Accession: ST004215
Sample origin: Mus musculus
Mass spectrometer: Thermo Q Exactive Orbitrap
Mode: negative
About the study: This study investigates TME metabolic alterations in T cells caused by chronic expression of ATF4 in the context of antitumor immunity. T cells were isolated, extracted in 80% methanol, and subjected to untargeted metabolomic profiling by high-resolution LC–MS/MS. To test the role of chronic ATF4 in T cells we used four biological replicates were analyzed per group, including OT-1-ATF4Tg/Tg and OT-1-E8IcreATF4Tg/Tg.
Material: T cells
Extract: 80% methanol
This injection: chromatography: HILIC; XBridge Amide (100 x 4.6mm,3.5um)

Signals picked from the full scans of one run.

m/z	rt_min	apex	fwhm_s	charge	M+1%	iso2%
122.022	12.85	3.6e5	99	-	-	-
631.958	12.85	3.4e5	20	-	-	-
130.083	12.85	3.2e5	13	-	-	-
368.977	12.85	7.5e4	8	-	-	-
426.961	12.85	4.6e4	17	-	-	-
240.992	12.85	4.4e4	17	-	-	-
246.981	12.88	3.4e5	18	-	-	-
78.959	12.88	3.3e5	8	-	-	-
299.006	12.88	8.2e4	15	-	-	-
264.474	12.88	7.4e4	7	-	-	-
289.115	12.88	6.9e4	8	-	-	-
196.994	12.88	5.7e4	7	-	-	-
344.959	12.88	5.4e4	13	-	-	-
65.014	12.90	4.0e5	258	-	-	-
89.022	12.90	2.9e5	13	-	-	-
141.038	12.90	1.5e5	10	-	-	-
172.958	12.90	1.5e5	10	-	-	-
154.062	12.90	1.2e5	17	-	-	-
89.021	12.90	1.1e5	23	-	-	-
89.003	12.90	1.1e5	8	-	-	-
507.993	12.90	1.1e5	25	-	-	-
123.028	12.90	8.4e4	13	-	-	-
529.974	12.90	6.0e4	22	-	-	-
198.088	12.90	6.0e4	69	-	-	-
565.927	12.90	5.8e4	29	-	-	-
153.031	12.90	3.9e4	57	-	-	-
222.937	12.90	3.3e4	20	-	-	-
112.052	12.90	2.6e4	27	-	-	-
116.067	12.93	9.9e4	13	-	-	-
208.934	12.93	9.6e4	8	-	-	-
130.957	12.93	7.0e4	10	-	-	-
155.046	12.93	4.7e4	27	-	-	-
131.046	12.93	3.9e4	27	-	-	-
237.061	12.93	3.3e4	131	-	-	-
516.973	12.93	2.8e4	20	-	-	-
252.992	12.96	1.1e5	23	-	-	-
130.071	12.96	8.0e4	22	-	-	-
173.004	12.96	7.0e4	8	-	-	-
119.039	12.96	6.9e4	88	-	-	-
301.475	12.96	6.8e4	15	-	-	-
